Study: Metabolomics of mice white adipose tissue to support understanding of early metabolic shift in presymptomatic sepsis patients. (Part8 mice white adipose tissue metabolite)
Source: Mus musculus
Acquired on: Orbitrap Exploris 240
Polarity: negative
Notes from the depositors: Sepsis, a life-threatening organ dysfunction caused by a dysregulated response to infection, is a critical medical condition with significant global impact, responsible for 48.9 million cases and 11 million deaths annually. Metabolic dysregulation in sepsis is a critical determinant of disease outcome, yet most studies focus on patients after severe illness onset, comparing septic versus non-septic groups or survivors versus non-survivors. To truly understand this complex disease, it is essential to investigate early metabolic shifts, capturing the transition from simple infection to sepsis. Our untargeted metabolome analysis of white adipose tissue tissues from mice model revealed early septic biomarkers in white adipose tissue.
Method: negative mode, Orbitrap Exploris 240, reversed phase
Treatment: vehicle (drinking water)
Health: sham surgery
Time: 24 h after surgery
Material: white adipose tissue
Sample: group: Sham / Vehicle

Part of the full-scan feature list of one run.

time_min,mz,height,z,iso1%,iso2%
11.15,582.881,3.5e4,-,-,-
11.15,597.790,3.2e4,-,-,-
11.15,251.915,3.0e4,-,-,-
11.15,101.981,3.0e4,-,-,-
11.15,147.935,2.8e4,-,-,-
11.16,367.877,2.8e4,-,-,-
11.16,778.711,2.6e4,-,-,-
11.17,219.951,9.4e4,-,-,-
11.17,209.919,4.5e4,-,-,-
11.17,164.895,4.3e4,-,-,-
11.17,146.884,3.9e4,-,-,-
11.17,276.896,3.6e4,-,-,-
11.17,325.907,3.4e4,-,-,-
11.17,132.923,3.1e4,-,-,-
11.17,260.902,3.1e4,-,-,-
11.17,606.788,2.9e4,-,-,-
11.18,147.947,5.1e4,-,-,-
11.18,83.931,5.1e4,-,-,-
11.18,271.874,3.8e4,-,-,-
11.18,579.811,3.5e4,-,-,-
11.18,327.906,3.4e4,-,-,-
11.20,452.923,5.2e4,-,-,-
11.20,147.942,2.9e4,-,-,-
11.20,214.926,2.6e4,-,-,-
11.21,223.901,1.1e5,-,-,-
11.21,100.953,3.3e4,-,-,-
11.22,182.902,4.5e4,-,-,-
11.22,418.846,2.7e4,-,-,-
11.22,330.827,2.6e4,-,-,-
11.23,102.934,7.0e4,-,-,-
11.23,274.960,5.2e4,-,-,-
11.23,178.904,3.2e4,-,-,-
11.23,450.843,3.2e4,-,-,-
11.23,256.921,3.0e4,-,-,-
11.23,218.868,2.6e4,-,-,-
11.24,340.203,4.1e4,-,-,-
11.24,256.867,3.8e4,-,-,-
11.24,538.801,3.3e4,-,-,-
11.24,157.863,3.1e4,-,-,-
11.25,219.951,1.0e5,-,-,-
11.25,162.934,3.5e4,-,-,-
11.25,309.857,3.4e4,-,-,-
11.26,330.899,3.1e4,-,-,-
11.26,187.098,2.9e4,-,-,-
11.26,119.033,2.9e4,-,-,-
11.26,437.814,2.7e4,-,-,-
11.27,223.901,1.1e5,-,-,-
11.27,285.853,4.2e4,-,-,-
11.27,259.872,4.1e4,-,-,-
11.27,201.866,3.7e4,-,-,-
11.28,191.932,6.2e4,-,-,-
11.28,189.889,4.2e4,-,-,-
11.28,305.870,4.2e4,-,-,-
11.28,641.777,3.2e4,-,-,-
11.28,176.949,2.9e4,-,-,-
11.29,308.864,5.4e4,-,-,-
11.29,417.849,3.4e4,-,-,-
11.29,550.799,3.2e4,-,-,-
11.29,320.834,2.8e4,-,-,-
11.31,474.781,4.2e4,-,-,-
11.31,617.767,3.7e4,-,-,-
11.31,463.890,3.6e4,-,-,-
11.31,556.720,3.6e4,-,-,-
11.31,553.876,2.9e4,-,-,-
11.32,468.816,3.6e4,-,-,-
11.32,216.870,3.3e4,-,-,-
11.32,527.808,3.0e4,-,-,-
11.33,102.933,7.4e4,-,-,-
11.33,159.887,4.5e4,-,-,-
11.33,355.850,4.5e4,-,-,-
11.33,302.874,4.1e4,-,-,-
11.33,407.879,3.6e4,-,-,-
11.33,228.897,3.3e4,-,-,-
11.33,306.908,3.2e4,-,-,-
11.33,404.954,3.2e4,-,-,-
11.33,790.696,3.2e4,-,-,-
11.34,610.810,5.2e4,-,-,-
11.34,314.848,3.0e4,-,-,-
11.34,679.705,2.8e4,-,-,-
11.35,556.817,5.9e4,-,-,-
11.35,124.891,4.5e4,-,-,-
11.35,173.876,2.9e4,-,-,-
11.36,530.792,4.6e4,-,-,-
11.36,690.750,4.3e4,-,-,-
11.36,170.833,3.8e4,-,-,-
11.36,119.033,3.2e4,-,-,-
11.36,340.203,2.6e4,-,-,-
11.37,263.866,4.1e4,-,-,-
11.37,350.858,3.3e4,-,-,-
11.37,324.908,3.2e4,-,-,-
11.37,744.784,3.1e4,-,-,-
11.38,154.974,4.4e4,-,-,-
11.38,112.988,4.2e4,-,-,-
11.38,398.887,3.8e4,-,-,-
11.38,123.911,3.0e4,-,-,-
11.38,369.878,2.7e4,-,-,-
11.39,186.888,4.4e4,-,-,-
11.39,816.709,3.3e4,-,-,-
11.39,261.881,3.0e4,-,-,-
11.39,191.946,2.9e4,-,-,-
11.40,372.900,3.6e4,-,-,-
11.40,608.735,3.2e4,-,-,-
11.40,193.997,3.1e4,-,-,-
11.42,219.950,7.8e4,-,-,-
11.42,250.884,4.5e4,-,-,-
11.42,127.942,3.9e4,-,-,-
11.42,306.859,3.2e4,-,-,-
11.42,174.961,2.7e4,-,-,-
11.43,319.890,3.5e4,-,-,-
11.44,200.859,9.2e4,-,-,-
11.44,248.922,4.6e4,-,-,-
11.44,165.894,3.9e4,-,-,-
11.44,260.981,3.1e4,-,-,-
11.45,535.807,4.1e4,-,-,-
11.45,594.838,3.4e4,-,-,-
11.45,766.696,3.3e4,-,-,-
11.45,204.974,3.2e4,-,-,-
11.45,236.920,2.9e4,-,-,-
11.45,256.955,2.7e4,-,-,-
11.46,223.901,1.3e5,-,-,-
11.46,517.779,4.2e4,-,-,-
11.46,348.839,3.9e4,-,-,-
11.46,158.893,3.6e4,-,-,-
11.46,117.000,3.4e4,-,-,-
11.46,221.842,3.2e4,-,-,-
11.46,340.203,3.2e4,-,-,-
11.46,388.890,3.1e4,-,-,-
11.46,179.903,3.1e4,-,-,-
11.47,102.934,7.3e4,-,-,-
11.47,451.808,4.1e4,-,-,-
11.47,146.884,3.4e4,-,-,-
11.47,187.098,3.2e4,-,-,-
11.47,498.850,2.8e4,-,-,-
11.47,246.908,2.7e4,-,-,-
11.47,284.878,2.7e4,-,-,-
11.48,136.892,3.6e4,-,-,-
11.48,347.841,2.9e4,-,-,-
11.48,466.797,2.7e4,-,-,-
11.49,464.163,3.7e4,-,-,-
11.49,365.884,3.4e4,-,-,-
11.49,100.953,3.1e4,-,-,-
11.49,367.877,3.1e4,-,-,-
11.49,189.940,3.0e4,-,-,-
11.50,530.792,2.8e4,-,-,-
11.51,426.829,4.2e4,-,-,-
11.51,262.858,3.4e4,-,-,-
11.51,178.904,3.3e4,-,-,-
11.51,256.868,3.2e4,-,-,-
11.51,488.779,2.6e4,-,-,-
11.52,778.711,3.6e4,-,-,-
11.52,306.908,3.0e4,-,-,-
11.52,209.928,2.6e4,-,-,-
11.54,134.988,2.9e4,-,-,-
11.54,481.793,2.8e4,-,-,-
11.55,539.825,3.3e4,-,-,-
11.56,102.934,7.3e4,-,-,-
11.56,181.907,3.6e4,-,-,-
11.56,398.887,3.4e4,-,-,-
11.56,208.977,3.0e4,-,-,-
11.56,271.228,3.0e4,-,-,-
11.57,147.939,3.9e4,-,-,-
11.57,616.768,3.3e4,-,-,-
11.57,216.870,3.3e4,-,-,-
11.57,488.808,3.0e4,-,-,-
11.57,328.891,2.9e4,-,-,-
11.57,119.033,2.8e4,-,-,-
11.57,261.889,2.7e4,-,-,-
11.57,597.791,2.6e4,-,-,-
11.58,594.838,4.3e4,-,-,-
11.58,204.974,4.2e4,-,-,-
11.58,669.750,3.8e4,-,-,-
11.58,256.920,3.1e4,-,-,-
11.58,195.855,2.8e4,-,-,-
11.58,405.848,2.6e4,-,-,-
11.58,437.814,2.6e4,-,-,-
11.59,384.874,4.6e4,-,-,-
11.59,678.797,3.7e4,-,-,-
11.59,722.793,3.1e4,-,-,-
11.59,173.876,2.8e4,-,-,-
11.60,748.724,3.7e4,-,-,-
11.60,261.881,3.6e4,-,-,-
11.60,208.922,2.6e4,-,-,-
11.61,598.854,4.2e4,-,-,-
11.61,414.851,3.6e4,-,-,-
11.61,251.915,3.5e4,-,-,-
11.61,403.849,3.4e4,-,-,-
11.61,123.911,2.7e4,-,-,-
11.63,519.778,3.7e4,-,-,-
11.63,221.842,3.6e4,-,-,-
11.63,154.974,3.3e4,-,-,-
11.63,308.864,3.2e4,-,-,-
11.64,557.871,3.7e4,-,-,-
11.64,318.872,3.0e4,-,-,-
11.66,219.951,1.0e5,-,-,-
11.66,452.923,4.6e4,-,-,-
11.66,418.846,3.4e4,-,-,-
11.66,180.919,3.0e4,-,-,-
11.66,147.935,2.7e4,-,-,-
11.68,174.926,5.1e4,-,-,-
11.68,274.960,4.0e4,-,-,-
11.68,271.874,3.9e4,-,-,-
11.68,114.949,3.4e4,-,-,-
11.68,541.824,3.3e4,-,-,-
11.68,202.929,3.2e4,-,-,-
11.68,260.902,3.0e4,-,-,-
11.68,218.868,2.8e4,-,-,-
11.69,339.233,4.4e4,-,-,-
11.69,101.981,4.1e4,-,-,-
11.69,342.854,3.9e4,-,-,-
11.69,641.776,3.4e4,-,-,-
11.69,678.796,3.3e4,-,-,-
11.69,157.863,2.9e4,-,-,-
11.70,218.952,3.9e4,-,-,-
11.70,189.889,3.6e4,-,-,-
11.70,466.795,3.3e4,-,-,-
11.70,284.878,3.3e4,-,-,-
11.70,176.949,3.1e4,-,-,-
11.70,244.884,3.1e4,-,-,-
11.70,290.890,3.0e4,-,-,-
11.70,119.033,2.7e4,-,-,-
11.71,102.934,7.5e4,-,-,-
11.71,496.790,4.7e4,-,-,-
11.71,320.833,3.2e4,-,-,-
11.71,330.899,3.1e4,-,-,-
11.71,426.103,2.7e4,-,-,-
11.72,209.919,4.6e4,-,-,-
11.72,327.906,4.2e4,-,-,-
11.72,146.884,3.6e4,-,-,-
11.72,538.826,2.9e4,-,-,-
11.73,187.873,2.8e4,-,-,-
11.73,343.893,2.7e4,-,-,-
11.73,790.697,2.7e4,-,-,-
11.73,330.827,2.7e4,-,-,-
11.74,748.724,3.0e4,-,-,-
11.74,293.179,3.0e4,-,-,-
11.74,201.867,2.7e4,-,-,-
11.75,357.922,3.8e4,-,-,-
11.75,128.871,3.0e4,-,-,-
11.77,670.029,9.1e4,1,42,49
11.77,102.934,8.2e4,-,-,-
11.77,204.018,4.9e4,-,-,-
11.77,164.896,3.7e4,-,-,-
11.77,131.944,3.6e4,-,-,-
11.77,451.808,3.0e4,-,-,-
11.77,324.908,3.0e4,-,-,-
11.78,680.058,1.2e5,1,53,32
11.78,672.780,4.8e4,-,-,-
11.78,292.883,4.2e4,-,-,-
11.78,238.858,4.1e4,-,-,-
11.78,556.720,4.0e4,-,-,-
11.78,308.864,3.9e4,-,-,-
11.78,468.816,3.8e4,-,-,-
11.78,384.874,3.6e4,-,-,-
11.78,230.905,3.0e4,-,-,-
11.78,186.114,3.0e4,-,-,-
11.79,325.907,4.7e4,-,-,-
11.79,530.791,4.2e4,-,-,-
11.79,407.879,3.3e4,-,-,-
11.79,181.908,2.9e4,-,-,-
11.80,191.946,3.4e4,-,-,-
11.81,212.921,6.3e4,-,-,-
11.81,557.814,3.4e4,-,-,-
11.81,141.868,3.3e4,-,-,-
11.82,204.974,3.5e4,-,-,-
11.82,203.074,2.8e4,-,-,-
11.83,223.901,1.2e5,-,-,-
11.83,417.849,4.0e4,-,-,-
11.83,246.908,3.2e4,-,-,-
11.84,756.740,3.5e4,-,-,-
11.84,597.791,2.6e4,-,-,-
11.85,182.902,3.8e4,-,-,-
11.85,262.858,3.4e4,-,-,-
11.85,679.705,3.3e4,-,-,-
11.85,158.893,2.7e4,-,-,-
11.85,337.876,2.6e4,-,-,-
11.86,507.876,4.9e4,-,-,-
11.86,118.993,4.1e4,-,-,-
11.86,398.887,2.9e4,-,-,-
11.86,472.812,2.8e4,-,-,-
11.86,130.984,2.8e4,-,-,-
11.87,141.936,3.5e4,-,-,-
11.87,256.867,3.4e4,-,-,-
11.87,582.881,3.0e4,-,-,-
11.87,591.762,2.6e4,-,-,-
11.89,297.925,3.7e4,-,-,-
11.89,147.935,3.6e4,-,-,-
11.89,100.953,3.5e4,-,-,-
11.89,320.834,3.5e4,-,-,-
11.89,488.778,3.0e4,-,-,-
11.90,154.974,4.1e4,-,-,-
11.90,602.765,3.4e4,-,-,-
11.90,483.792,2.9e4,-,-,-
11.91,222.950,1.0e5,-,-,-
11.91,372.901,4.6e4,-,-,-
11.91,186.114,3.6e4,-,-,-
11.91,208.977,2.9e4,-,-,-
11.92,318.891,3.1e4,-,-,-
11.92,204.897,2.9e4,-,-,-
11.92,321.872,2.9e4,-,-,-
11.92,236.920,2.8e4,-,-,-
11.93,175.962,5.7e4,-,-,-
11.93,466.796,3.7e4,-,-,-
11.93,248.922,3.5e4,-,-,-
11.93,132.923,3.5e4,-,-,-
11.93,579.812,3.4e4,-,-,-
11.93,147.942,3.0e4,-,-,-
11.93,318.872,2.8e4,-,-,-
11.94,223.901,1.2e5,-,-,-
11.94,219.951,1.1e5,-,-,-
11.94,200.859,9.9e4,-,-,-
11.94,251.915,4.0e4,-,-,-
11.94,216.870,3.9e4,-,-,-
11.94,114.949,3.9e4,-,-,-
11.94,790.695,3.8e4,-,-,-
11.94,495.791,3.6e4,-,-,-
11.94,173.876,2.8e4,-,-,-
11.95,436.132,4.6e4,-,-,-
11.95,357.922,4.4e4,-,-,-
11.95,288.936,4.3e4,-,-,-
11.95,557.871,4.0e4,-,-,-
11.95,611.718,3.6e4,-,-,-
11.95,276.896,3.4e4,-,-,-
11.95,306.859,3.4e4,-,-,-
11.95,363.882,3.3e4,-,-,-
11.95,666.766,3.2e4,-,-,-
11.96,474.781,3.7e4,-,-,-
11.96,657.718,3.1e4,-,-,-
11.96,498.849,2.7e4,-,-,-
11.97,654.806,5.0e4,-,-,-
11.97,257.920,4.9e4,-,-,-
11.97,224.909,4.8e4,-,-,-
11.97,398.887,4.0e4,-,-,-
11.97,266.896,4.0e4,-,-,-
11.97,616.768,3.4e4,-,-,-
11.97,319.890,3.2e4,-,-,-
11.97,464.164,3.2e4,-,-,-
11.97,333.865,3.1e4,-,-,-
11.97,455.786,3.1e4,-,-,-
11.97,539.825,3.0e4,-,-,-
11.97,228.897,2.9e4,-,-,-
11.98,186.888,3.5e4,-,-,-
11.98,130.984,3.0e4,-,-,-
11.98,199.894,3.0e4,-,-,-
11.98,766.696,2.8e4,-,-,-
11.98,756.739,2.7e4,-,-,-
12.00,102.933,8.3e4,-,-,-
12.00,518.831,4.0e4,-,-,-
12.00,141.936,3.7e4,-,-,-
12.00,437.814,3.0e4,-,-,-
12.00,123.911,2.7e4,-,-,-
12.01,219.950,1.2e5,-,-,-
12.01,517.779,3.6e4,-,-,-
12.01,158.893,3.3e4,-,-,-
12.01,426.103,3.1e4,-,-,-
12.01,790.695,3.0e4,-,-,-
12.01,290.890,2.8e4,-,-,-
12.02,89.941,4.3e4,-,-,-
12.02,231.871,4.1e4,-,-,-
12.02,561.866,3.8e4,-,-,-
12.02,260.902,3.8e4,-,-,-
12.02,328.891,2.9e4,-,-,-
12.02,330.827,2.8e4,-,-,-
12.02,130.939,2.8e4,-,-,-
12.03,186.934,4.6e4,-,-,-
12.03,262.858,3.3e4,-,-,-
12.03,292.883,3.3e4,-,-,-
12.03,541.823,3.0e4,-,-,-
12.03,180.919,2.9e4,-,-,-
12.03,293.179,2.7e4,-,-,-
12.04,126.874,4.5e4,-,-,-
12.04,617.767,3.3e4,-,-,-
12.04,324.908,2.9e4,-,-,-
12.04,367.877,2.7e4,-,-,-
12.05,119.033,3.3e4,-,-,-
12.05,356.130,3.3e4,-,-,-
12.05,189.940,2.7e4,-,-,-
12.05,494.816,2.6e4,-,-,-
12.06,102.934,8.5e4,-,-,-
12.06,306.908,3.5e4,-,-,-
12.06,325.907,3.4e4,-,-,-
12.06,678.797,3.1e4,-,-,-
12.07,219.951,1.1e5,-,-,-
12.07,192.890,4.2e4,-,-,-
12.07,530.792,4.1e4,-,-,-
12.07,365.884,3.9e4,-,-,-
12.07,384.874,3.7e4,-,-,-
12.07,320.834,2.7e4,-,-,-
12.08,517.779,3.6e4,-,-,-
12.08,173.876,2.8e4,-,-,-
12.09,342.854,4.0e4,-,-,-
12.09,550.799,3.6e4,-,-,-
12.09,167.924,2.8e4,-,-,-
12.11,278.890,4.6e4,-,-,-
12.11,264.889,3.9e4,-,-,-
12.11,165.894,3.1e4,-,-,-
12.11,157.863,3.0e4,-,-,-
12.11,314.848,2.7e4,-,-,-
12.11,433.872,2.7e4,-,-,-
12.12,251.915,3.8e4,-,-,-
12.12,147.935,3.1e4,-,-,-
